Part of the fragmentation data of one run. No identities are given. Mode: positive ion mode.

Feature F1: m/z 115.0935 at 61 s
90.9480;677
107.0197;244
115.0923;999

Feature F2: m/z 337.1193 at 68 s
86.0902;508
130.0656;393
165.0571;442
168.0810;377
182.0859;426
188.0532;442
192.1018;557
210.0968;426
241.0357;410
245.0013;426
255.8608;655
268.0210;508
292.9991;475
297.3433;999
300.1472;393
314.8593;459
329.2122;541
332.2042;590

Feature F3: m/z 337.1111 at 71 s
126.0531;346
130.0644;590
140.0230;410
148.0277;295
154.0948;359
156.0745;269
165.0559;384
192.1033;999
208.0548;282
218.0347;295
223.1382;333
233.1581;423
241.0539;320
243.0220;359
309.0478;384
322.2274;602
332.2205;295
334.0962;359

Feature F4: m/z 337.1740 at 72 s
112.9936;195
135.0680;179
192.1022;999
193.0244;234
196.0045;201
210.1178;184
230.8779;162
255.0320;201
260.0514;179
263.1616;167
292.8713;201
300.1460;173
306.0733;173
307.9218;173
318.1599;201
320.0784;173
335.1728;313
337.1759;179

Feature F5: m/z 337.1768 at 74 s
132.9356;320
135.0647;269
181.0990;282
192.1048;999
229.9135;333
256.8871;307
259.1574;422
260.0745;461
265.1793;333
278.1624;269
280.7697;474
286.8115;500
290.8764;269
292.0859;307
313.9344;269
316.8925;422
331.1504;602
331.2139;653

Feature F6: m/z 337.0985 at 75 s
83.0502;328
120.0779;414
135.0626;513
192.1027;999
209.1275;300
219.0044;314
220.8760;314
237.0256;342
242.9992;342
257.0206;328
276.0150;442
281.1514;556
302.9447;571
309.3741;371
309.9053;442
313.0469;471
329.2094;314
330.1454;371

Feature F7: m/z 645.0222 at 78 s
230.0839;574
345.2030;574
346.9444;531
351.8860;659
394.4435;616
395.7411;595
398.4590;680
408.4701;552
416.8056;510
426.9215;595
430.2493;574
433.3360;659
472.1699;999
502.2808;808
507.1394;914
528.0496;616
535.0677;552
609.1339;765

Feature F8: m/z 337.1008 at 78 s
146.9964;74
166.9718;84
215.1022;82
243.8922;52
243.9794;82
248.9119;87
265.1534;59
273.9012;67
296.1451;49
296.9497;94
297.1467;69
312.8826;69
313.0165;57
317.9058;87
323.2546;54
331.2050;57
335.2340;64
337.1042;999

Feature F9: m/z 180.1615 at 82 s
91.0519;126
109.0743;368
110.0789;143
134.9245;176
143.0562;148
143.9580;143
156.0374;121
157.9734;110
164.9888;220
178.1328;115
180.1591;999

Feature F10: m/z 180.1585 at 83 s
84.9581;351
95.9709;156
109.0004;172
109.0774;999
109.9679;148
125.0181;234
129.9705;172
132.9708;187
139.9645;242
151.0388;218
151.1716;367
159.0084;328

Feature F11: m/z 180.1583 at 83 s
109.0526;136
109.0753;659
120.0837;174
123.0869;280
138.0565;144
141.9608;182
141.9790;250
153.0030;204
169.0079;250
174.9899;250
176.9892;189
180.1608;999

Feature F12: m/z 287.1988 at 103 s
86.0609;85
115.0598;104
123.0176;101
142.1219;999
143.1258;300
167.9528;75
175.1130;98
186.9966;104
188.8838;111
189.1303;88
228.0670;85
231.9351;85
234.0194;160
264.0132;95
273.0723;75
273.1002;95
281.1574;85
287.1956;548

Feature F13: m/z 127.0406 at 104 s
81.0340;67
84.9431;62
84.9586;400
85.9616;73
88.0243;59
102.9779;81
104.9504;67
105.0209;81
110.0400;78
110.0588;46
116.9747;65
123.0303;59
127.0393;999

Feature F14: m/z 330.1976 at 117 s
86.0946;533
98.0607;236
129.1024;137
143.1240;127
149.0567;353
151.0772;155
156.0788;999
158.9836;132
183.1475;320
197.1322;226
202.1297;184
211.1459;391
214.9274;141
226.0999;155
272.1887;170
311.0428;193
322.6667;207
330.2003;240

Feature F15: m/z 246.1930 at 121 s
84.9593;75
86.0948;999
87.1007;85
142.0552;44
158.9641;44
160.0321;54
187.1421;75
190.9907;77
199.1596;41
211.9805;54
217.1929;62
220.0365;46
225.0395;80
234.1539;70

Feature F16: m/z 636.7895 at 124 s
126.0546;407
138.0543;471
144.0655;255
145.0723;124
151.0323;95
168.0656;309
186.0790;430
204.0406;108
204.0868;999
205.0812;98
227.1050;178
233.1297;170
261.1237;113
426.0993;108
436.1094;103
491.7155;106
573.2332;108
590.2975;162

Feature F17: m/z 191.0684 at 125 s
84.0795;586
84.9587;413
88.0385;413
136.9330;521
145.0194;478
148.1125;652
150.0818;586
159.0015;500
167.9742;999
168.0318;565
171.0843;673
174.0661;565
184.1029;434
189.1321;543

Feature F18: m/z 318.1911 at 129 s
119.0765;461
126.0883;948
139.0745;769
152.1405;461
157.0865;679
173.1287;435
175.0952;563
176.1099;435
195.9261;435
203.1357;474
231.0173;500
233.9826;474
254.0997;512
254.9338;487
259.1158;999
284.0386;423
288.9409;423
302.1443;423

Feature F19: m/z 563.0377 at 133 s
156.0130;35
271.0322;99
293.0144;999
294.0148;116
295.0104;106
311.0243;106
344.9992;48
363.0125;31

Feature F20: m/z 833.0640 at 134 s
293.0147;999
294.0158;113
295.0105;77
311.0251;53
563.0381;157
565.0391;31

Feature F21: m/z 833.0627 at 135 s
293.0143;999
294.0171;109
295.0132;66
311.0258;113
563.0424;149
564.0468;74

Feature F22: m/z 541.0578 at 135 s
91.9608;44
123.0423;39
138.0600;51
156.0120;492
170.0625;41
186.0506;39
209.1293;66
271.0328;999
272.0334;109
272.3029;41
273.0291;119
295.0287;53
327.1628;41
344.9982;57
363.0149;61
418.0337;43
483.5521;44
536.1187;41

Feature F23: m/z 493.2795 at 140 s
127.0377;79
129.1387;120
145.0512;82
155.1240;100
169.1295;95
203.0972;84
229.0948;79
234.9081;84
251.0641;125
253.0784;120
374.0121;115
375.2410;169
399.4143;87
400.9409;89
408.4762;130
422.2072;158
482.1847;92
493.2811;999

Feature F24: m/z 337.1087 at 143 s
114.0329;58
143.0815;56
143.1201;157
174.0580;174
178.0547;52
192.0692;93
207.0040;56
236.1138;62
242.9464;58
250.9700;62
274.1376;62
311.1715;52
316.9683;56
320.1961;73
323.1894;52
327.1741;60
331.2098;54
337.1058;999

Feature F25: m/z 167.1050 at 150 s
84.9595;558
102.9703;30
109.1001;20
119.9414;21
120.9838;68
125.9857;121
129.9704;19
138.9880;22
142.0208;17
142.0433;25
143.9981;186
162.0063;179
167.1048;999

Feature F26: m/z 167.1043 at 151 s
84.9598;999
102.9700;131
120.9791;89
125.0607;54
125.9861;251
128.0817;45
142.9735;35
143.9803;45
143.9995;161
149.0603;40
149.9811;34
150.0946;54
154.0635;45
162.0104;69
167.1045;546

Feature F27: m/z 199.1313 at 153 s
91.9524;40
108.0608;38
115.9601;47
135.1156;47
146.9633;40
150.9750;40
152.0694;49
153.0907;42
157.9998;36
176.0166;125
176.9751;102
177.0409;35
181.8559;49
191.1250;53
194.9763;38
194.9987;36
196.1248;42
199.1318;999

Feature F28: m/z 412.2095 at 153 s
86.0980;75
104.1091;367
125.0002;118
184.0777;442
215.1393;115
217.0341;153
221.1258;81
234.0457;75
241.0523;95
263.0385;84
269.1566;98
271.0618;78
279.1312;75
322.0659;81
331.2219;150
385.7328;84
395.1400;98
412.2066;999

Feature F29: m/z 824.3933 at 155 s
138.0546;547
168.0645;297
181.0989;172
186.0760;256
199.1086;157
203.0500;70
204.0864;999
294.1849;73
366.1394;939
367.1430;178
512.1971;253
513.2002;90
545.2965;198
546.3028;135
589.8246;96
664.6319;72
752.3749;67
771.4730;140

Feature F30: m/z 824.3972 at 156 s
126.0525;120
138.0551;632
139.0580;122
168.0662;467
186.0771;132
199.1060;187
204.0871;999
205.0899;127
350.1561;135
366.1401;897
512.1985;347
513.1851;120
545.2925;652
670.8339;215
701.6072;120
751.3733;207
771.4646;317
772.4821;147

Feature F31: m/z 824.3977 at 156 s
138.0542;513
168.0666;460
169.0710;140
181.0986;284
186.0780;281
204.0848;623
366.1396;999
367.1352;160
368.1465;209
507.3841;134
512.2012;536
513.1971;147
545.2885;258
546.3139;147
589.3212;219
670.8415;150
751.3587;274
778.8680;163

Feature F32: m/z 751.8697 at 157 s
126.0571;195
138.0541;649
168.0690;324
186.0775;238
199.1057;234
204.0887;705
205.0927;115
227.1767;119
294.1835;99
366.1406;999
367.1437;184
387.7039;82
426.2329;91
522.3409;82
545.2338;117
545.3002;350
546.3032;138
670.8381;108

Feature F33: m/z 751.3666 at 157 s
126.0554;215
138.0559;437
139.0588;83
144.0673;54
168.0672;401
181.0990;113
186.0753;149
187.1465;54
199.1115;56
199.1826;60
204.0872;579
205.0927;52
366.1412;999
367.1415;148
545.2930;335
589.3239;64
670.3446;100
751.3621;73

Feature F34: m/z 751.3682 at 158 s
126.0537;61
138.0549;519
168.0662;372
171.1134;56
181.0980;110
186.0770;99
199.1060;68
204.0875;574
227.1749;70
366.1393;999
367.1418;215
426.2367;61
545.2935;342
546.2964;66
589.3168;57
670.3416;89
670.8540;61
751.3671;60

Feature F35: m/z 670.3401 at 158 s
91.0396;46
126.0556;322
138.0543;424
144.0633;135
168.0651;163
171.1153;62
181.0978;55
186.0783;236
199.1071;111
204.0856;999
205.0912;88
294.1847;86
329.1851;56
356.9677;43
366.1378;76
545.2539;50
545.2952;123
546.2983;151

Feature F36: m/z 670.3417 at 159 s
126.0564;194
138.0555;176
144.0658;73
168.0680;103
186.0759;234
199.1095;56
204.0863;999
205.0908;102
294.1863;32
312.1929;40
545.2956;128
546.2996;52

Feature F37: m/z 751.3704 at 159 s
138.0551;999
168.0658;584
181.1019;78
186.0775;255
199.1861;202
204.0867;540
205.0967;114
215.1364;74
294.1836;74
366.1416;803
367.1428;283
368.1470;146
426.2274;126
510.2316;89
545.2980;417
546.2237;89
546.2914;112
639.9648;74

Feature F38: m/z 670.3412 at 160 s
126.0551;114
138.0544;160
144.0621;50
168.0641;148
169.0701;37
171.1124;46
181.0945;74
186.0767;230
199.1065;33
204.0873;999
205.0886;79
217.0806;55
294.1764;34
366.1403;40
487.7771;37
545.2921;83
546.2978;49
569.2287;34

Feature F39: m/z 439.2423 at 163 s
119.0481;184
147.0448;921
148.0480;147
172.1403;43
201.0515;40
203.1181;54
204.1025;668
205.1063;132
221.1301;79
274.1925;125
275.1766;216
276.1959;44
292.2008;999
293.2062;168
367.1551;48
387.2006;46
422.1604;66
439.2440;380

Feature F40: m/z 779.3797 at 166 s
126.0554;298
138.0551;854
144.0687;98
168.0643;487
171.1109;114
181.0972;290
186.0744;204
204.0874;738
205.0938;130
255.2078;92
283.2016;137
294.1829;183
366.1396;999
367.1445;218
438.2451;102
545.2949;369
546.3051;88
731.2670;118

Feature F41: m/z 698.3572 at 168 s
126.0556;146
138.0592;63
142.1233;182
144.0647;147
168.0659;141
181.0950;60
186.0732;118
204.0866;999
215.1328;54
347.1914;76
366.1486;63
460.2243;96
515.7845;63
528.2653;85
545.2949;155
546.2927;55
548.6122;58
569.2180;72

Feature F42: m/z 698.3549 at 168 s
84.0437;48
126.0549;366
138.0565;117
142.1239;65
144.0676;40
168.0651;72
181.0983;82
186.0791;93
204.0864;999
205.0912;48
234.1050;52
255.2079;79
329.1843;51
329.2193;42
366.1367;76
437.2874;51
485.2054;46
545.3000;105

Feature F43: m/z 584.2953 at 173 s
147.0452;296
164.1069;490
165.1099;77
204.1030;342
205.1082;151
218.1384;110
275.1746;74
276.1801;64
337.0952;66
339.0050;61
366.2265;74
384.2302;130
402.2509;71
438.2484;84
517.0212;63
530.2624;419
531.2691;104
584.2984;999

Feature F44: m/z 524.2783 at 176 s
128.1071;284
147.0446;118
149.0576;91
177.0530;473
261.0406;81
311.2241;100
330.2178;77
348.2268;372
378.2347;132
413.1228;79
418.1576;77
428.3459;73
441.2022;242
442.2066;126
472.1808;81
475.2199;75
521.1548;75
524.2767;999

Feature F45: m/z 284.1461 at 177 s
118.9845;41
119.0476;185
130.0639;51
132.1019;48
147.0449;999
148.0472;40
183.1100;51
184.0653;46
184.1003;67
195.1449;43
204.1049;185
219.0535;46
237.1357;48
250.9402;46
261.0396;52
263.0890;45
275.1858;54
275.2158;51

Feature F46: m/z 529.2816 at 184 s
140.0676;125
147.0457;319
204.0992;257
218.1161;170
240.9823;156
269.1591;121
275.1755;194
279.1113;135
299.1996;128
323.0985;121
326.0464;160
335.2625;163
355.1345;132
400.9354;135
421.2065;257
421.2490;208
527.2844;243
529.2841;999

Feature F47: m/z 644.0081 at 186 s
147.0402;133
203.1059;108
263.1158;111
296.1385;102
313.6801;96
321.0328;142
442.9429;118
447.8746;96
453.1855;111
489.0995;204
508.5351;136
560.5164;118
568.5712;102
569.0084;96
574.0670;99
593.1005;105
618.7874;111
644.0148;999

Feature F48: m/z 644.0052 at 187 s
180.0771;81
303.1044;112
342.4129;76
354.0829;101
384.2878;99
400.4413;122
424.1539;76
459.0580;76
475.9163;91
476.3772;86
489.1210;76
522.7118;94
538.8121;84
566.4874;91
583.0145;96
592.3168;84
619.2114;84
644.0126;999

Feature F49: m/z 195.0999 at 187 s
133.9722;188
135.0435;999
136.0423;207
145.0516;302
149.8645;160
163.9979;217
170.0329;255
170.9810;339
174.0946;207
188.9479;160

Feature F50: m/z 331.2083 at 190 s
105.0354;104
140.0678;83
170.0627;81
181.1256;78
189.0064;86
204.8851;69
221.0830;81
238.9191;81
278.1415;119
281.9337;89
285.9395;101
290.1035;83
308.9113;86
311.0218;75
312.1709;81
320.0639;86
329.1920;122
331.2102;999

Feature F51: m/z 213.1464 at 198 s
81.0713;45
84.9594;108
109.0979;49
119.0789;68
120.0816;62
125.9844;136
126.9929;89
143.9927;138
145.0011;57
162.0098;34
167.0305;42
168.0919;55
192.9761;81
194.9508;83
200.1128;55
208.8513;85
210.0118;42
213.1461;999

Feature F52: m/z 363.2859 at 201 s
110.1058;474
116.0679;609
136.9307;677
139.0515;542
149.0976;728
165.1151;491
183.1322;829
205.1320;474
221.8611;576
242.1215;474
292.9121;643
322.0870;576
333.2033;491
336.9120;626
344.2703;999
344.6577;508
345.2498;982
349.9181;491

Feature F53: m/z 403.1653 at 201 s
162.0600;106
233.1339;95
242.1084;95
257.0634;112
262.0606;95
262.0792;157
268.9630;123
277.0768;95
283.1529;112
292.1084;119
305.0659;119
315.9322;99
320.9989;109
326.9642;95
336.0992;106
339.2211;116
357.3174;112
403.1634;999

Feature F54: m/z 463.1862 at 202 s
126.0217;43
149.1199;41
200.9608;43
208.0643;65
229.1525;62
247.1032;42
252.1808;45
261.0563;45
270.1341;41
285.9286;45
328.1539;41
382.2046;47
382.9920;61
384.9661;45
406.1732;47
417.1100;50
447.1482;57
463.1853;999

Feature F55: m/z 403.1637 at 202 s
120.0858;73
140.0639;76
159.0055;82
160.9218;73
180.0292;79
181.0972;76
199.0740;76
200.2178;76
261.8999;117
262.0056;103
264.0788;68
293.9084;82
306.0626;73
346.1321;79
355.1053;95
363.1743;76
383.6763;71
403.1652;999

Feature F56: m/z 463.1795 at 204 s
154.0216;113
186.1377;101
199.1424;87
224.9729;90
233.1000;101
284.1248;87
289.0717;84
293.1683;110
315.1694;95
330.9545;115
345.0468;95
351.0807;92
372.7165;84
396.8350;92
398.1446;98
417.5004;133
460.1602;90
463.1849;999

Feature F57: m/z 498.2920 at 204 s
101.0726;175
149.0560;116
160.1297;135
165.8891;101
166.9734;104
177.0564;144
183.1119;126
197.1277;101
231.0252;120
270.1783;187
271.1680;138
339.1676;999
413.5027;132
424.2679;123
449.4623;104
467.4783;110
495.6634;104
498.2947;153

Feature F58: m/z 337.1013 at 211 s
83.0476;45
95.0817;43
158.9769;56
167.1219;43
225.0577;48
240.0702;45
256.1268;56
265.0160;54
272.8804;48
291.2255;73
294.0414;49
298.0994;45
299.1620;48
301.0909;46
313.9227;43
324.1523;43
331.2200;54
337.1049;999

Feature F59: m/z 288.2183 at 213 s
85.0277;999
104.0551;171
123.0552;158
127.1077;158
144.9630;164
158.9950;184
173.1352;217
176.0415;184
186.9927;210
221.1038;210
229.1278;329
247.1657;164
254.8918;191
258.0926;210
259.9504;164
261.9854;243
262.9975;250
275.0394;263

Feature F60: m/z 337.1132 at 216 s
125.0704;999
142.1324;777
149.0021;800
154.9436;555
165.0890;511
170.0659;777
185.9479;577
196.0310;511
204.0825;843
243.1059;800
267.1292;755
279.0681;577
294.9261;489
299.0783;666
308.7305;511
325.0743;755
331.2183;533
335.1915;644

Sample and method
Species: Homo sapiens
Instrument: impact
This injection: time: day 2; material: feces; method: C18 reverse phase, ESI positive, Maxis Impact HD; extract: ethanol-water (9:1); clinical group: healthy
Title: Malawi Legume Study
Tags: Stool, metabolomics
Repository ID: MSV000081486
